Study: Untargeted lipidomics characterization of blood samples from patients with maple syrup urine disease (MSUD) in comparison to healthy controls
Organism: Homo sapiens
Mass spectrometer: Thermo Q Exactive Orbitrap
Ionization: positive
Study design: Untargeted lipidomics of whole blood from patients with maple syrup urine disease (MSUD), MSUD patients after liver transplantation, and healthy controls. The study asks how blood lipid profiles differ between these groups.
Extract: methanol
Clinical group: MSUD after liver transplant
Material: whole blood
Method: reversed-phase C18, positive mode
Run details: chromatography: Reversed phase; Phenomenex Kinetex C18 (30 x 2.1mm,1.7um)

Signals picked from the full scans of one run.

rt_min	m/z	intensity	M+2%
0.11	379.2845	1.1e4	-
0.11	462.1466	8.9e3	-
0.12	163.1118	6.0e3	-
0.14	309.2060	7.9e3	-
0.15	139.1118	7.7e3	-
0.15	556.1739	7.3e3	-
0.15	155.0703	6.6e3	-
0.16	330.2639	8.7e3	-
0.16	283.2267	7.2e3	-
0.22	138.0549	1.8e5	-
0.26	195.0877	2.2e5	-
0.26	168.9488	1.9e5	-
0.26	127.8592	1.6e5	-
0.26	184.0733	1.4e5	-
0.26	558.8549	1.3e5	-
0.26	277.1045	1.2e5	-
0.28	574.8282	2.1e5	-
0.28	444.9097	2.1e5	-
0.28	462.9210	2.1e5	-
0.28	510.9379	1.9e5	-
0.28	298.6641	1.8e5	-
0.28	608.9143	1.8e5	-
0.28	264.9276	1.5e5	-
0.28	326.9045	1.4e5	-
0.28	227.1153	1.4e5	-
0.28	736.8367	1.4e5	-
0.30	500.8954	2.2e5	-
0.30	696.8511	2.1e5	-
0.30	456.8295	2.0e5	-
0.30	832.8135	2.0e5	-
0.30	538.8330	1.9e5	-
0.30	830.7656	1.9e5	-
0.30	972.8089	1.9e5	-
0.30	712.8245	1.9e5	-
0.30	988.7826	1.8e5	-
0.30	155.7840	1.8e5	-
0.30	700.8398	1.8e5	-
0.30	624.8877	1.8e5	-
0.30	938.8617	1.8e5	-
0.30	640.8605	1.6e5	-
0.30	572.8104	1.6e5	-
0.30	474.8345	1.6e5	-
0.30	476.8510	1.6e5	-
0.30	490.8081	1.6e5	-
0.30	702.7558	1.6e5	-
0.30	278.8807	1.5e5	-
0.30	141.0091	1.5e5	-
0.30	374.8270	1.5e5	-
0.30	286.9304	1.4e5	-
0.30	348.7841	1.4e5	-
0.30	310.8283	1.4e5	-
0.30	440.8557	1.3e5	-
0.30	402.9185	1.3e5	-
0.30	482.8847	1.2e5	-
0.32	140.9362	1.9e5	-
0.34	207.0504	1.8e5	-
0.34	228.1955	1.5e5	-
0.34	596.8362	1.0e5	-
0.34	142.1225	8.8e4	-
0.36	376.9291	1.9e5	-
0.36	264.1743	7.0e4	-
0.36	666.1760	7.0e4	-
0.36	416.9149	6.6e4	-
0.38	351.1927	6.5e4	-
0.38	212.8422	3.5e4	-
0.40	550.2899	8.6e4	-
0.40	133.0971	7.5e4	-
0.40	347.1826	7.0e4	-
0.40	147.0763	4.7e4	-
0.40	218.1386	2.6e4	-
0.43	289.1408	1.3e5	-
0.43	613.1586	1.2e5	-
0.43	322.9924	7.2e4	-
0.43	130.0863	6.9e4	-
0.43	175.1188	4.8e4	-
0.43	272.0172	4.5e4	-
0.43	245.1147	3.7e4	-
0.43	305.1276	3.4e4	-
0.43	288.9480	3.2e4	-
0.43	241.1543	3.1e4	-
0.43	182.0810	3.0e4	-
0.43	281.0784	2.2e4	-
0.45	266.9663	1.4e5	-
0.45	350.0150	1.0e5	-
0.45	317.1146	7.8e4	-
0.45	478.2924	4.3e4	-
0.45	309.1095	4.2e4	-
0.45	315.0835	4.2e4	-
0.45	425.1358	2.8e4	-
0.45	265.0834	2.3e4	-
0.45	179.1065	2.2e4	-
0.45	293.1509	1.8e4	-
0.47	351.0989	1.3e5	-
0.47	469.1618	1.1e5	-
0.47	429.2397	1.0e5	-
0.47	278.1900	9.6e4	-
0.47	511.1934	5.9e4	-
0.47	311.1251	5.7e4	-
0.47	467.1673	5.1e4	-
0.47	440.3366	5.0e4	-
0.47	325.1044	2.5e4	-
0.47	323.1253	2.1e4	-
0.47	235.0767	2.0e4	-
0.47	341.1357	1.8e4	-
0.47	148.1160	1.7e4	-
0.49	269.1281	1.7e5	-
0.49	381.1094	6.0e4	-
0.49	428.0364	4.5e4	-
0.49	267.0990	4.4e4	-
0.49	190.0030	3.4e4	-
0.49	283.0938	3.3e4	-
0.49	446.2381	3.2e4	-
0.49	255.0990	2.8e4	-
0.49	269.0782	2.6e4	-
0.49	345.1312	2.5e4	-
0.49	295.0940	2.2e4	-
0.49	274.0126	2.1e4	-
0.49	366.9616	1.9e4	-
0.49	225.0522	1.7e4	-
0.49	232.0732	1.6e4	-
0.49	329.1357	1.4e4	-
0.49	229.1544	1.4e4	-
0.51	867.3703	2.1e5	20
0.51	353.0782	1.2e5	-
0.51	341.0700	1.1e5	-
0.51	346.0092	6.4e4	-
0.51	231.0991	6.2e4	-
0.51	297.1331	3.8e4	-
0.51	157.0454	3.7e4	-
0.51	431.2058	3.0e4	-
0.51	337.1043	2.0e4	-
0.51	325.1407	1.9e4	-
0.51	285.1095	1.8e4	-
0.51	239.0677	1.7e4	-
0.51	273.1094	1.5e4	-
0.51	615.1564	1.3e4	-
0.54	381.2510	2.0e5	-
0.54	502.3159	1.8e5	-
0.54	570.2458	1.2e5	-
0.54	344.2792	9.1e4	-
0.54	460.2685	7.7e4	-
0.54	488.2994	7.1e4	-
0.54	343.2952	5.1e4	-
0.54	500.2997	4.3e4	-
0.54	183.0614	4.3e4	-
0.54	349.0175	3.2e4	-
0.54	327.1201	3.2e4	-
0.54	341.0030	3.2e4	-
0.54	277.0835	3.1e4	-
0.54	484.3263	3.0e4	-
0.54	287.0887	2.7e4	-
0.54	516.3314	2.7e4	-
0.54	329.2085	1.9e4	-
0.54	349.0072	1.9e4	-
0.54	311.0889	1.7e4	-
0.54	252.1631	1.6e4	-
0.58	189.0522	7.0e4	-
0.58	352.2243	6.7e4	-
0.58	839.3519	4.4e4	-
0.58	195.1015	4.0e4	-
0.58	299.1383	2.7e4	-
0.58	373.3220	2.3e4	-
0.58	307.0831	2.1e4	-
0.58	339.1202	2.1e4	-
0.58	261.1097	2.0e4	-
0.58	500.2769	1.9e4	-
0.60	367.2376	1.7e5	-
0.60	445.2458	1.5e5	-
0.60	404.2191	9.6e4	-
0.60	434.2072	7.3e4	-
0.60	474.2978	6.5e4	-
0.60	186.0794	6.0e4	-
0.60	295.2264	3.8e4	-
0.60	333.1822	1.8e4	-
0.60	169.0373	1.7e4	-
0.60	240.2319	1.4e4	-
0.62	437.1931	1.7e5	-
0.62	551.1439	4.3e4	-
0.62	397.2005	3.5e4	-
0.62	301.2847	3.3e4	-
0.62	535.1700	2.8e4	-
0.62	277.2159	2.8e4	-
0.62	135.0805	2.8e4	-
0.62	243.1185	2.4e4	-
0.62	295.1175	1.9e4	-
0.62	173.1285	1.4e4	-
0.62	233.1494	1.3e4	-
0.64	281.1381	1.1e5	15
0.64	227.1060	5.4e4	-
0.64	166.0515	4.1e4	-
0.64	467.1826	2.8e4	-
0.64	166.0545	1.9e4	-
0.64	335.1251	1.3e4	-
0.64	208.0750	1.2e4	-
0.64	227.1640	1.2e4	-
0.64	146.1651	9.7e3	-
0.67	625.1782	4.2e4	-
0.67	262.2527	3.8e4	-
0.67	407.1380	3.2e4	-
0.67	303.2314	2.2e4	-
